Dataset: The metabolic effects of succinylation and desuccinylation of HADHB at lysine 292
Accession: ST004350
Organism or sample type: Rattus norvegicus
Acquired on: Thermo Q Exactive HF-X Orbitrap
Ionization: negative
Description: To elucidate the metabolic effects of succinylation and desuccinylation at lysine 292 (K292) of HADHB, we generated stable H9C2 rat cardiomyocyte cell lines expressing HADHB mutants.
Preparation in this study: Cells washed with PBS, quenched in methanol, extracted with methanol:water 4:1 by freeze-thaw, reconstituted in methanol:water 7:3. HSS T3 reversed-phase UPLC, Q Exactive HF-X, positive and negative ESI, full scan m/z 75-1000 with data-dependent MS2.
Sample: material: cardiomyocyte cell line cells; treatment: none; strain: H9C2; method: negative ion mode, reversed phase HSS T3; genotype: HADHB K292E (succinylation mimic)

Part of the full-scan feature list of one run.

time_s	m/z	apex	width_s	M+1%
432	320.1973	5.9e5	14	-
432	241.0388	5.7e5	6	-
432	377.0789	5.5e5	13	-
433	257.2111	1.6e6	8	-
433	127.0173	6.4e5	23	-
433	737.5356	4.9e5	10	-
433	743.1908	4.0e5	7	-
433	251.1280	3.7e5	8	-
434	361.2593	5.1e5	6	-
434	760.5183	4.9e5	6	-
434	335.2161	4.8e5	8	-
434	699.4765	2.2e6	3	-
435	483.2736	2.3e6	29	-
435	214.1904	2.0e6	5	-
435	275.2183	6.8e5	5	-
435	418.9670	5.1e5	13	-
436	596.5240	1.4e6	10	48
436	483.0403	9.5e5	9	-
436	226.0067	8.6e5	9	-
436	450.0568	8.1e5	16	-
436	267.1954	6.6e5	4	-
436	485.0369	4.4e5	8	-
437	225.0070	4.9e6	9	-
437	370.2790	3.7e6	31	-
437	381.1961	2.0e6	3	-
437	375.0325	1.8e6	20	32
437	313.2752	1.4e6	7	-
437	764.5192	9.5e5	17	-
437	526.0546	9.3e5	6	-
437	363.1846	8.7e5	3	-
437	398.9171	6.2e5	12	-
437	227.0042	4.5e5	9	-
437	303.0117	4.0e5	14	-
437	421.2248	2.1e6	11	25
437	615.0983	1.8e6	20	49
437	271.2091	1.8e6	14	19
437	345.2087	1.4e6	14	-
437	417.1690	1.2e6	5	-
437	356.2819	1.0e6	6	-
437	420.9651	1.0e6	10	-
437	616.0978	9.7e5	6	-
437	251.2007	7.8e5	11	-
437	536.5047	7.4e5	14	-
437	422.9609	7.2e5	11	-
437	396.9195	6.8e5	9	-
437	387.0024	5.3e5	8	-
437	302.2195	5.1e5	8	-
437	323.1344	4.4e5	6	-
438	323.2953	7.1e5	6	-
438	527.0487	6.7e5	12	-
438	343.2480	3.8e5	11	-
439	313.2369	4.0e6	4	-
439	397.2250	3.6e6	8	19
439	465.3037	3.2e6	23	33
439	417.1438	1.7e6	5	-
439	412.3424	6.9e5	4	-
439	510.0192	5.7e5	33	-
439	388.2970	4.0e5	4	-
440	147.0838	2.3e6	4	-
440	277.1818	1.5e6	7	-
440	441.2524	1.3e6	8	22
440	507.0824	1.2e6	7	42
440	412.9315	6.0e5	8	-
440	700.5216	5.7e5	4	-
440	315.2189	5.3e5	8	-
440	371.2367	4.8e5	5	-
440	430.8811	4.7e5	12	-
440	765.5301	4.7e5	14	-
440	434.8746	4.6e5	12	-
440	432.8763	4.5e5	11	-
440	456.9211	4.4e5	17	-
440	81.2951	4.2e5	16	-
440	133.0507	4.6e6	5	-
440	157.0511	4.6e6	5	-
440	369.1417	4.1e6	4	37
440	147.0667	3.7e6	4	-
440	172.0619	3.6e6	4	-
440	120.0556	3.5e6	4	-
440	118.0397	3.4e6	5	-
440	186.0772	3.4e6	5	-
440	171.0665	3.2e6	5	-
440	92.0242	3.0e6	4	-
440	132.0554	3.0e6	4	-
440	449.0570	2.4e6	19	-
440	213.0889	2.2e6	5	-
440	134.0348	2.2e6	5	-
440	121.0506	2.2e6	5	-
440	109.0395	2.1e6	5	-
440	124.0505	2.1e6	5	-
440	159.0664	2.1e6	5	-
440	116.0241	2.1e6	4	-
440	91.0291	1.9e6	6	-
440	90.0086	1.7e6	5	-
440	205.0728	1.7e6	5	-
440	107.0241	1.6e6	5	-
440	122.0349	1.6e6	5	-
440	339.2886	1.5e6	5	28
440	225.0885	1.5e6	3	-
440	184.0618	1.4e6	5	-
440	158.0458	1.2e6	5	-
440	104.0243	1.1e6	5	-
440	237.0895	1.1e6	5	-
440	148.0509	1.0e6	5	-
440	173.0819	8.1e5	5	-
440	108.0193	7.7e5	5	-
440	144.0559	7.7e5	5	-
440	105.0445	7.2e5	9	-
440	95.0239	7.0e5	5	-
440	187.0617	6.8e5	12	-
440	239.1644	4.9e5	4	-
440	484.0401	4.6e5	6	-
441	311.2938	5.1e6	6	20
441	277.2165	3.0e6	4	-
441	312.2529	1.1e6	5	-
441	795.5222	9.1e5	3	-
441	297.2258	5.6e5	5	-
441	446.8941	4.4e5	8	-
442	314.2154	2.2e6	10	-
442	301.2169	1.8e6	8	-
442	507.0277	5.2e5	11	-
442	434.9788	4.9e5	11	-
442	249.1324	4.6e5	3	-
443	480.3105	2.8e6	12	26
443	362.2355	2.5e6	15	21
443	149.0087	2.4e6	5	-
443	335.1903	1.9e6	11	-
443	497.0902	1.8e6	3	-
443	225.0614	1.5e6	5	-
443	499.0888	1.4e6	3	-
443	166.0393	1.0e6	4	-
443	393.3358	9.8e5	6	-
443	337.1505	8.6e5	8	-
443	443.2452	8.3e5	8	-
443	669.1716	8.0e5	4	-
443	328.1826	4.6e5	11	-
443	382.2964	4.0e5	3	-
443	285.2430	3.5e6	4	22
443	358.2959	2.3e6	3	-
443	334.2501	1.7e6	4	-
443	167.0368	9.9e5	4	-
443	353.1729	7.8e5	8	-
443	333.2096	5.8e5	14	-
443	326.2762	5.3e5	8	-
443	759.5174	4.8e5	30	-
443	446.9984	3.7e5	9	-
444	147.0292	7.2e5	10	-
444	321.2196	5.7e5	7	-
445	327.2314	5.2e6	4	29
445	133.0507	3.5e6	4	-
445	130.0401	3.1e6	5	-
445	157.0511	3.1e6	4	-
445	92.0242	2.9e6	4	-
445	171.0666	2.3e6	4	-
445	132.0555	2.2e6	3	-
445	120.0556	2.2e6	3	-
445	109.0396	1.9e6	5	-
445	118.0398	1.8e6	3	-
445	163.0615	1.7e6	4	-
445	335.1699	1.5e6	8	-
445	205.0728	1.5e6	5	-
445	124.0506	9.6e5	4	-
445	173.0818	9.1e5	7	-
445	307.1937	4.9e5	12	-
445	465.0821	4.9e5	11	-
445	361.2052	4.7e5	9	-
445	677.0634	4.6e5	5	-
445	691.1034	4.4e5	12	-
445	225.2214	4.4e5	5	-
445	599.0724	4.1e5	14	-
445	676.0716	3.7e5	14	-
446	525.0518	2.5e6	15	-
446	459.4331	2.5e6	4	-
446	289.2356	2.3e6	5	-
446	134.0349	1.8e6	5	-
446	504.3731	1.0e6	20	-
446	489.2768	9.8e5	30	38
446	378.2135	7.4e5	8	-
446	159.0294	4.4e5	4	-
446	426.9482	4.3e5	10	-
446	78.9581	4.2e5	9	-
446	794.5000	3.9e5	8	-
446	80.9642	3.7e5	26	-
446	388.2520	2.0e6	13	22
446	585.0160	1.7e6	10	54
446	281.2105	1.6e6	4	-
446	372.3030	1.3e6	4	-
446	795.5108	1.0e6	17	-
446	457.4207	9.3e5	3	-
446	349.2053	8.7e5	8	-
446	376.2512	8.6e5	13	-
446	617.0995	7.4e5	14	-
446	797.5258	6.3e5	13	-
446	302.0161	5.8e5	18	-
446	460.3093	5.6e5	18	-
446	465.3404	5.3e5	12	-
446	287.2215	5.2e5	11	-
446	424.9542	4.3e5	14	-
446	743.4845	4.1e5	8	-
447	599.2468	1.4e6	11	-
447	633.2086	1.2e6	6	28
